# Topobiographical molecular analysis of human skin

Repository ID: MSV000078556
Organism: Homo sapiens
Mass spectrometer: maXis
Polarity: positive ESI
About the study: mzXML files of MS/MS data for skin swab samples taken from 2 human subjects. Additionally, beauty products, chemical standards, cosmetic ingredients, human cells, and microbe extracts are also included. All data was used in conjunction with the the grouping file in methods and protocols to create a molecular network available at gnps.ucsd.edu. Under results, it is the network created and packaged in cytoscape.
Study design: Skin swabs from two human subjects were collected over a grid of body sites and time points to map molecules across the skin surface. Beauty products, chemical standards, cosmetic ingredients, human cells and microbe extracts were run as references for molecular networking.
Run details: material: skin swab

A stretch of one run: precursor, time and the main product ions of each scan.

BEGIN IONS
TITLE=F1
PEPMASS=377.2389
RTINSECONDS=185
93.070 7
97.105 7
98.975 5
125.096 22
126.101 6
135.083 7
143.105 6
145.065 6
149.056 7
150.068 6
153.091 13
155.110 6
157.083 5
171.101 80
172.109 10
173.122 6
175.073 6
178.090 6
180.062 6
186.120 6
189.085 6
189.112 100
189.154 6
190.115 16
195.120 6
196.068 5
204.148 5
207.139 6
247.090 6
248.140 78
259.124 5
285.138 7
290.088 6
324.179 7
375.171 9
375.199 10
END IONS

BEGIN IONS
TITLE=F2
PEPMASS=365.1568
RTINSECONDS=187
149.058 58
185.115 50
203.030 58
225.077 56
259.076 97
285.286 56
287.126 56
290.183 58
292.181 56
322.088 53
331.187 56
345.136 56
363.135 53
363.173 100
END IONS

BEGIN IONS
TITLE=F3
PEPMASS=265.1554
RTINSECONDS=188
105.072 41
107.049 53
109.101 47
115.051 36
116.061 57
123.078 36
128.061 40
130.078 34
142.982 38
149.095 40
157.103 36
167.114 40
171.111 38
172.121 36
173.058 100
185.118 38
190.061 40
192.077 38
193.070 38
203.064 38
203.141 41
205.009 38
205.086 38
207.136 40
209.066 49
209.116 94
213.113 41
229.143 34
231.136 38
243.100 38
249.151 26
263.125 77
END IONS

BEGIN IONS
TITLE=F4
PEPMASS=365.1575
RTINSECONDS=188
121.066 58
124.084 78
131.088 48
133.086 100
167.067 58
276.133 58
304.082 48
305.036 48
319.094 58
321.079 65
327.167 48
END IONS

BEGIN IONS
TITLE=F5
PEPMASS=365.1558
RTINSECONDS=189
91.052 76
123.043 69
124.078 79
146.097 100
167.067 86
279.111 69
281.087 86
325.143 72
328.114 69
END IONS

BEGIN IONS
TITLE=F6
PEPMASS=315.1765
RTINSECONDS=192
103.055 12
104.058 6
105.032 4
105.070 5
107.049 100
108.051 9
109.064 5
115.057 4
123.050 4
131.046 4
133.065 65
134.068 9
137.096 4
147.080 5
149.019 4
149.059 44
150.060 8
164.065 3
165.093 3
191.108 8
192.110 3
206.158 5
221.116 4
223.009 4
225.104 4
244.118 6
258.251 5
277.180 4
283.089 5
290.193 5
292.086 5
295.145 5
296.283 4
298.200 4
END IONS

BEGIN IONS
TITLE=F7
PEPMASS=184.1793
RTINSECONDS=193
95.051 26
96.962 28
97.970 19
123.043 23
127.091 44
131.975 26
139.054 30
140.045 23
141.096 27
141.956 16
142.982 23
143.995 43
152.061 23
155.065 20
156.138 100
157.142 24
159.972 27
163.116 43
169.083 24
181.010 23
182.066 30
END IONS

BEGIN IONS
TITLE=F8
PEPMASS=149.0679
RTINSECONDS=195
105.034 100
106.035 12
107.051 9
109.064 9
134.975 8
147.045 8
END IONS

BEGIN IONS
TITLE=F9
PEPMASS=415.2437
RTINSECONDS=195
89.058 6
117.066 6
127.058 6
138.029 5
153.058 5
167.070 15
189.069 5
199.125 6
205.132 4
206.121 4
210.116 5
219.119 6
221.138 8
233.079 100
234.083 14
235.087 6
251.091 5
265.166 5
273.069 5
283.019 5
321.115 6
379.214 5
409.651 5
415.238 4
END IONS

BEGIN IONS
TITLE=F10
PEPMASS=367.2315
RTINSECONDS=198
107.047 6
123.041 6
127.076 8
149.097 6
177.107 6
185.112 7
188.004 6
205.084 5
209.117 5
240.083 6
243.100 6
265.137 10
291.160 4
309.169 5
326.028 7
333.136 4
333.196 5
360.242 5
365.137 100
365.192 13
365.224 11
END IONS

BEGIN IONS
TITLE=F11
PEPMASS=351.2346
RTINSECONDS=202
138.085 46
139.075 56
155.072 49
157.024 49
161.098 58
192.979 46
201.094 72
235.095 40
237.109 51
241.098 44
265.983 46
267.148 46
293.137 44
293.177 100
296.893 53
301.149 44
306.138 51
315.189 67
331.153 53
333.201 42
344.173 44
348.844 51
349.159 74
349.195 58
END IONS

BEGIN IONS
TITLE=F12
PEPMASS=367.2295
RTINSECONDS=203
99.044 5
117.092 5
143.082 5
151.074 5
166.082 6
176.040 6
178.093 5
197.994 6
229.077 5
243.090 5
251.126 11
255.098 5
279.068 5
291.154 4
309.167 13
349.196 7
365.137 100
365.199 18
END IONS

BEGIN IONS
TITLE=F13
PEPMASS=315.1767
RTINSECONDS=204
105.033 29
107.050 12
115.056 12
116.059 12
118.073 7
128.061 8
129.072 8
131.048 7
134.066 8
144.057 7
149.059 37
150.063 7
151.023 10
153.068 7
155.059 7
168.141 8
174.093 9
183.084 8
185.113 8
195.062 8
199.027 7
210.967 7
211.075 66
212.079 15
223.073 13
225.090 16
238.094 10
241.083 12
242.093 8
253.123 10
265.037 8
265.131 7
279.137 100
280.140 25
297.150 21
298.159 8
END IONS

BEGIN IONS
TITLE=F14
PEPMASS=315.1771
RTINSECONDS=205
105.033 29
105.070 6
107.048 11
108.057 8
117.071 11
132.056 6
137.101 7
140.078 6
149.059 74
167.070 8
167.144 8
173.096 10
173.135 7
194.070 7
199.074 12
200.078 7
209.120 9
211.075 35
212.075 9
215.040 6
225.092 18
226.095 9
234.096 7
237.093 16
238.101 10
239.093 6
241.088 16
249.142 6
251.110 8
254.936 7
255.096 10
279.139 100
280.141 40
297.148 10
313.113 7
313.179 7
END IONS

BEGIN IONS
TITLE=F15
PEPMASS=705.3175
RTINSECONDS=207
103.053 5
109.062 5
119.086 5
121.029 5
131.085 6
132.084 5
137.058 9
149.094 5
153.092 5
155.061 5
163.075 5
165.151 5
175.131 5
181.049 100
182.054 17
199.064 10
222.024 5
235.143 5
245.075 5
314.995 6
318.995 5
323.149 5
326.085 5
327.162 9
328.165 6
343.102 69
344.107 14
361.114 5
361.176 5
363.123 5
365.137 17
366.135 7
405.092 6
545.942 6
638.640 6
702.377 5
END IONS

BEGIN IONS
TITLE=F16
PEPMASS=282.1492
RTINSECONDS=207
95.097 7
105.071 23
107.049 16
111.116 8
135.123 7
147.083 8
175.081 8
179.004 8
187.115 5
189.091 8
195.175 7
209.066 8
209.118 7
214.075 7
223.094 100
224.097 17
227.126 8
229.218 7
233.087 9
238.138 7
247.099 7
262.137 8
265.144 10
265.254 7
280.145 6
END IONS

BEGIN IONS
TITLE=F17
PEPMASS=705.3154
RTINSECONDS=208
133.087 4
137.056 4
140.047 7
159.046 4
161.065 4
181.049 100
182.052 9
183.121 5
199.061 5
205.046 4
213.031 4
217.088 5
263.153 4
267.064 4
280.141 4
283.181 4
325.089 7
327.158 14
343.101 39
344.105 8
345.167 6
358.117 4
363.182 6
365.135 7
365.189 6
409.253 5
412.755 4
444.753 4
459.059 4
469.680 4
502.306 4
570.864 4
599.039 5
599.107 5
655.364 5
701.845 5
END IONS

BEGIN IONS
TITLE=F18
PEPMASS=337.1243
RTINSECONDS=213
108.997 58
115.057 49
123.078 42
127.116 56
129.081 56
159.093 44
191.144 49
209.117 53
230.867 47
234.129 44
235.131 42
254.114 49
265.095 44
277.174 44
317.144 38
335.181 100
END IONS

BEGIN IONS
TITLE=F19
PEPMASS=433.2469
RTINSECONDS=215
95.087 6
107.048 44
108.052 6
115.036 6
129.070 13
131.049 18
143.086 7
145.065 12
147.077 12
158.064 6
159.083 6
171.077 9
173.096 10
181.048 9
183.076 6
185.053 7
186.068 7
187.113 21
195.089 7
207.073 7
213.128 10
225.098 6
235.171 6
237.114 7
247.127 6
289.157 7
304.019 7
307.168 100
308.173 23
309.174 6
349.181 30
350.194 10
361.178 49
362.184 8
379.188 7
431.239 6
END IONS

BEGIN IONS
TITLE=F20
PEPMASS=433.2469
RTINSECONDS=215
102.044 7
106.061 6
107.050 33
108.048 7
117.068 7
119.049 7
131.048 27
133.057 7
141.065 7
145.064 10
173.058 9
174.065 7
187.112 14
190.065 6
203.068 8
207.084 7
213.125 9
229.137 6
230.074 6
239.093 6
291.047 8
305.154 9
307.170 100
308.170 35
320.175 12
322.134 8
335.127 8
349.181 14
350.183 15
361.178 18
362.183 14
379.185 7
390.167 7
401.133 7
415.138 10
433.247 13
END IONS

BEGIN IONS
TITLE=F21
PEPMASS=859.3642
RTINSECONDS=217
105.065 6
125.051 8
153.073 6
158.097 6
167.067 6
181.088 7
183.121 6
193.112 7
196.132 7
205.089 6
235.091 6
381.156 9
383.075 8
387.223 6
401.144 8
403.167 4
410.218 8
412.501 6
421.261 6
422.927 6
440.153 6
441.153 100
441.213 6
441.303 6
442.155 32
443.167 12
445.191 6
445.932 7
449.170 5
547.080 6
627.654 8
648.277 7
775.282 7
831.903 7
END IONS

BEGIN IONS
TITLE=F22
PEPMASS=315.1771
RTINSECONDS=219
95.045 7
105.034 18
105.070 6
107.049 69
108.053 9
119.884 7
131.047 7
133.065 58
134.071 7
135.081 8
147.077 7
149.060 100
150.061 17
151.048 7
155.105 5
173.965 7
174.078 8
177.092 6
191.107 5
194.074 8
201.117 7
209.120 8
210.122 9
213.078 8
216.999 7
222.158 7
233.146 7
243.906 9
253.086 7
276.000 7
277.118 10
278.128 7
297.146 7
313.168 14
END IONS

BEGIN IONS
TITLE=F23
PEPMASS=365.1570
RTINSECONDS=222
106.039 79
123.043 83
129.067 100
135.118 88
183.102 83
223.095 83
243.103 96
246.122 100
247.128 92
272.104 88
276.142 100
321.093 100
327.110 79
331.182 79
348.105 83
363.190 67
END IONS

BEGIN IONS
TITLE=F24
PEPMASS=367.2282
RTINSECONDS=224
107.053 6
123.120 5
161.055 5
181.121 6
195.100 27
197.102 5
221.983 6
244.105 5
317.169 5
323.077 6
341.211 6
347.223 6
364.808 5
365.136 100
365.189 10
END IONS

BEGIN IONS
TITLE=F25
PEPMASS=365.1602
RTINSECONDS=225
117.066 100
159.114 53
173.135 53
185.122 53
187.133 53
201.168 63
235.919 55
240.105 50
246.088 58
251.044 58
251.154 50
261.090 63
267.148 53
276.206 55
291.129 55
318.108 55
320.093 53
345.181 55
363.288 61
END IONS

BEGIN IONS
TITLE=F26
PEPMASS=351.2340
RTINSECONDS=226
99.044 18
109.103 18
110.073 19
120.975 20
145.049 19
154.117 23
157.108 17
175.116 18
182.001 18
183.100 16
192.080 19
211.133 15
212.133 19
237.169 16
294.012 18
299.200 16
313.043 16
349.163 15
349.195 100
349.345 16
END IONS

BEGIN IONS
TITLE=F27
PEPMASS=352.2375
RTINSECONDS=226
125.096 61
135.079 50
147.103 100
174.041 55
212.136 55
290.044 50
291.159 84
298.186 55
304.006 61
327.142 55
350.204 45
END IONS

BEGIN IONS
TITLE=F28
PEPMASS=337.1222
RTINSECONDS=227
138.010 19
204.179 18
211.095 16
219.184 16
247.165 17
251.122 18
335.182 100
335.222 11
END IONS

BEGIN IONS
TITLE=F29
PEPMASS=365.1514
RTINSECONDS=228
109.064 75
109.099 78
119.088 69
147.086 72
164.078 72
165.084 62
167.075 75
199.128 59
221.089 62
261.151 59
263.134 97
267.148 62
276.053 62
277.101 66
283.084 62
303.285 66
347.189 72
348.135 62
363.139 62
363.173 50
363.216 100
END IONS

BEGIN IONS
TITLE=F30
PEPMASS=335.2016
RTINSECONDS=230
151.040 100
152.098 79
165.094 75
179.140 75
196.071 79
208.101 89
211.092 89
290.067 68
315.048 93
327.099 79
333.088 89
333.183 75
END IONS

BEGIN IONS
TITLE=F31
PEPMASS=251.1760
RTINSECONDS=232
99.048 46
105.038 46
107.083 27
108.088 43
112.084 36
123.043 39
177.089 38
178.186 41
183.100 34
190.095 41
195.097 39
215.024 59
223.089 45
232.068 36
233.148 38
234.154 43
249.144 100
END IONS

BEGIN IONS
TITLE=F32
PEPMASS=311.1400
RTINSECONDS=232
105.032 21
127.112 7
139.075 9
147.033 7
149.021 6
160.989 17
167.075 7
173.148 7
179.000 17
183.100 9
189.088 7
189.118 6
196.132 7
197.013 22
211.167 6
214.071 14
215.024 16
221.148 7
223.078 100
223.190 8
232.084 13
233.063 9
234.078 8
240.124 9
251.060 16
251.164 10
269.067 9
269.199 7
269.982 7
277.181 7
283.024 7
291.071 8
293.212 12
309.125 7
309.156 9
309.212 11
END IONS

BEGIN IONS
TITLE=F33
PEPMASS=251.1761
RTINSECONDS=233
95.051 37
100.931 31
105.032 68
121.066 31
123.044 35
140.068 34
149.092 32
160.995 35
163.113 37
165.094 40
175.110 34
177.093 34
192.113 40
195.102 29
198.013 37
199.148 35
209.120 47
222.104 40
232.120 31
233.152 48
235.132 40
249.144 100
END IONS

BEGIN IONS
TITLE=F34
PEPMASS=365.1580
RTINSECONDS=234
105.034 88
126.101 72
141.073 69
151.040 69
211.175 59
215.021 59
249.107 94
257.192 72
267.151 100
283.244 72
293.174 59
298.107 59
303.290 53
313.117 72
345.223 59
363.172 84
363.214 59
END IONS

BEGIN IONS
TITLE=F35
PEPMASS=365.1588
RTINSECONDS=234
112.987 44
133.100 48
150.038 40
163.074 40
165.094 40
167.070 46
171.100 48
203.101 42
209.097 40
209.149 40
228.166 46
243.098 42
267.161 42
288.080 65
289.151 42
291.105 42
349.252 40
363.182 42
363.215 100
END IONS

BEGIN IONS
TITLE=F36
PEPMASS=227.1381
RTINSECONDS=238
105.029 44
105.937 44
109.104 46
121.104 49
124.958 49
128.939 46
131.086 60
131.977 51
149.061 37
149.097 44
149.130 54
158.062 46
174.989 46
179.058 51
186.975 46
187.961 44
190.916 60
193.124 46
199.061 54
201.975 44
207.133 58
209.112 46
209.151 100
225.112 54
END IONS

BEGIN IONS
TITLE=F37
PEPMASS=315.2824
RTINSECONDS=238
95.086 3
105.032 6
113.000 4
149.059 12
205.830 3
212.086 4
212.201 100
213.206 13
254.949 3
269.062 4
END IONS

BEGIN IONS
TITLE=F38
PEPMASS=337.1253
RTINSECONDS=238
126.054 37
149.136 32
158.102 33
198.016 33
207.110 32
215.140 35
255.123 32
259.208 33
279.254 32
297.078 35
303.156 32
304.082 33
307.106 33
335.185 100
335.222 60
END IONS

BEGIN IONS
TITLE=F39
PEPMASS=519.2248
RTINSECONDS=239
155.109 69
227.128 66
230.173 69
246.150 63
260.130 66
265.147 71
317.169 100
325.164 54
331.171 57
339.131 57
365.202 60
391.920 69
401.200 66
430.187 57
457.170 60
481.296 43
498.492 57
498.876 80
507.510 66
517.306 40
END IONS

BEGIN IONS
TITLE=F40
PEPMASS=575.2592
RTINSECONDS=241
93.074 8
125.094 8
127.072 11
137.061 11
169.098 8
178.061 8
178.996 9
194.973 8
197.110 8
221.112 8
261.107 55
261.151 8
262.116 14
323.999 9
335.188 8
337.105 100
337.160 10
337.208 8
338.112 49
338.169 9
340.068 6
341.228 10
353.194 9
358.087 5
391.448 8
409.224 8
414.065 8
473.245 9
518.823 8
526.313 8
573.341 8
END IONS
